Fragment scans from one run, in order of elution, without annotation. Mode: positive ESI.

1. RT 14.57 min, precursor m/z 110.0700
|m/z|INTENSITY|
|:-:|:-:|
|110.0695|100|
|97.0079|9|
|88.0028|3|
|106.0125|2|
|105.9998|2|

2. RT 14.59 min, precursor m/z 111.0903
|m/z|INTENSITY|
|:-:|:-:|
|111.0899|100|
|97.0090|15|
|106.0132|9|
|88.0048|7|
|109.0151|3|
|98.0063|2|
|84.0512|2|
|79.0009|2|
|100.0094|2|
|89.0008|2|

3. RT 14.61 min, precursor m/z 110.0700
|m/z|INTENSITY|
|:-:|:-:|
|110.0693|100|
|97.0066|39|
|106.0141|24|
|88.0033|22|
|100.0108|18|
|89.0004|13|
|98.0120|7|
|87.9485|4|
|93.0028|4|
|96.0050|3|

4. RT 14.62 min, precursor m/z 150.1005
|m/z|INTENSITY|
|:-:|:-:|
|150.1019|100|
|83.0608|13|
|100.9560|10|
|122.0804|10|
|132.0796|9|
|123.0919|9|
|136.0978|7|
|111.0692|6|
|134.0649|6|
|139.0842|6|

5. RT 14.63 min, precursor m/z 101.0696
|m/z|INTENSITY|
|:-:|:-:|
|101.0694|100|
|98.0062|53|
|88.9985|13|
|97.0073|13|
|84.9949|6|
|97.0259|4|
|91.0080|3|
|94.9467|3|
|90.0048|3|
|76.9322|2|

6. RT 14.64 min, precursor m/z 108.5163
|m/z|INTENSITY|
|:-:|:-:|
|98.0122|100|
|107.0158|20|
|96.0093|18|
|87.0015|13|
|88.0018|12|
|105.0123|9|
|97.0101|7|
|85.0044|5|
|99.0115|5|
|97.9421|4|

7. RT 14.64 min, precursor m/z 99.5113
|m/z|INTENSITY|
|:-:|:-:|
|97.0085|100|
|88.0042|35|
|98.0061|12|
|87.0033|9|
|96.0111|8|
|88.9998|5|

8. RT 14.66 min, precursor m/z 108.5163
|m/z|INTENSITY|
|:-:|:-:|
|87.0036|100|
|96.0077|100|
|98.0120|96|
|105.0118|25|
|99.0120|19|
|95.0132|13|
|86.0049|13|
|106.0132|12|
|88.0041|11|
|88.0227|9|

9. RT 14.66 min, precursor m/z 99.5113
|m/z|INTENSITY|
|:-:|:-:|
|97.0085|100|
|88.0035|43|
|98.0064|29|
|87.0022|25|
|96.0073|11|
|88.0244|5|

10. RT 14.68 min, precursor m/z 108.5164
|m/z|INTENSITY|
|:-:|:-:|
|87.0023|100|
|96.0090|98|
|98.0119|26|
|105.0136|22|
|77.9972|14|
|95.0101|9|
|82.9958|7|
|104.0379|7|
|95.0303|4|

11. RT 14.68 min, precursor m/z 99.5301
|m/z|INTENSITY|
|:-:|:-:|
|97.0088|100|
|87.0037|96|
|88.0033|48|
|96.0086|41|
|88.0243|15|
|98.0031|15|
|90.9467|13|
|78.9985|10|
|79.9973|8|
|96.0974|7|

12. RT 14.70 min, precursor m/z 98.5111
|m/z|INTENSITY|
|:-:|:-:|
|96.0081|100|
|87.0028|95|
|77.9977|18|
|97.0100|17|
|88.0036|15|
|86.0045|11|
|96.1127|5|
|87.0448|5|
|95.0134|5|
|87.1198|5|

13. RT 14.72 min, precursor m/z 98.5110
|m/z|INTENSITY|
|:-:|:-:|
|96.0087|100|
|87.0034|93|
|97.0082|13|
|86.0060|8|
|88.0033|8|
|95.0108|7|
|90.9444|7|
|88.0237|6|
|77.9956|4|

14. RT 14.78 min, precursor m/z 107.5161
|m/z|INTENSITY|
|:-:|:-:|
|95.0109|100|
|86.0037|96|
|104.0339|24|
|98.9833|11|

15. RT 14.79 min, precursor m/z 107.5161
|m/z|INTENSITY|
|:-:|:-:|
|86.0051|100|
|95.0112|87|
|97.0084|32|
|78.9947|15|
|87.0025|12|

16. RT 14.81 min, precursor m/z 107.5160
|m/z|INTENSITY|
|:-:|:-:|
|86.0030|100|
|95.0099|81|
|97.0058|70|
|98.0125|33|
|99.0039|25|
|91.0517|24|
|97.0219|22|
|97.9897|19|
|96.0068|12|

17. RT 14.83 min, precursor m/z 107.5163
|m/z|INTENSITY|
|:-:|:-:|
|86.0051|100|
|104.0161|51|
|87.0033|32|
|104.0353|30|
|98.0131|29|
|94.9999|28|
|95.0099|28|
|95.0312|27|
|76.9994|25|
|99.8946|10|

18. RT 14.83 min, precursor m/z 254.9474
|m/z|INTENSITY|
|:-:|:-:|
|213.9202|100|
|254.9500|56|
|236.9361|34|
|231.9251|26|
|113.9624|25|
|183.9139|23|
|250.9365|23|
|167.2167|22|
|169.9319|17|
|251.9234|17|

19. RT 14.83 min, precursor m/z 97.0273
|m/z|INTENSITY|
|:-:|:-:|
|87.0036|100|
|86.0037|17|
|86.9319|9|

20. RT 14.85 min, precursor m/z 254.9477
|m/z|INTENSITY|
|:-:|:-:|
|254.9506|100|
|213.9218|94|
|169.9329|38|
|231.9282|29|
|195.9130|23|
|183.9119|22|
|203.9432|20|
|243.0617|16|
|190.9653|16|
|243.9230|15|

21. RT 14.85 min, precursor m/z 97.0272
|m/z|INTENSITY|
|:-:|:-:|
|87.0028|100|
|90.9469|12|
|95.0101|10|
|78.9958|7|
|78.0011|6|

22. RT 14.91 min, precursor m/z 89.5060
|m/z|INTENSITY|
|:-:|:-:|
|87.0031|100|
|86.0052|10|
|77.9970|4|

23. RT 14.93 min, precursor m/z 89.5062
|m/z|INTENSITY|
|:-:|:-:|
|87.0031|100|
|86.0058|7|

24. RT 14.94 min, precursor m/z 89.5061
|m/z|INTENSITY|
|:-:|:-:|
|87.0034|100|
|77.9997|6|

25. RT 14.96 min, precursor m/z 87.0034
|m/z|INTENSITY|
|:-:|:-:|
|87.0037|100|
|84.9584|39|

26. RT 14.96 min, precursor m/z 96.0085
|m/z|INTENSITY|
|:-:|:-:|
|87.0029|100|
|96.0084|89|
|78.0006|10|
|86.0054|10|
|89.1151|8|
|90.9446|5|

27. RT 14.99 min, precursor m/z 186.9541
|m/z|INTENSITY|
|:-:|:-:|
|181.9490|100|
|163.9391|66|
|135.9444|36|
|159.9670|27|
|136.9521|26|
|145.9324|23|
|146.9590|22|
|128.9482|20|
|105.9342|20|
|118.9406|18|

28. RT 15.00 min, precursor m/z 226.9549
|m/z|INTENSITY|
|:-:|:-:|
|163.9392|100|
|181.9503|90|
|186.9529|58|
|145.9286|42|
|146.9608|37|
|113.9641|36|
|184.9666|36|
|136.9525|31|
|175.0398|29|
|204.9623|28|

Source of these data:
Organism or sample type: Citrus sinensis
Acquired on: maXis 4G
Preparation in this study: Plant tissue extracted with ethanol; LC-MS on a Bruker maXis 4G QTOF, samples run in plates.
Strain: Valencia
Material: Roots
Genotype: rootstock: Swingle
Hlb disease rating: 3
Dataset: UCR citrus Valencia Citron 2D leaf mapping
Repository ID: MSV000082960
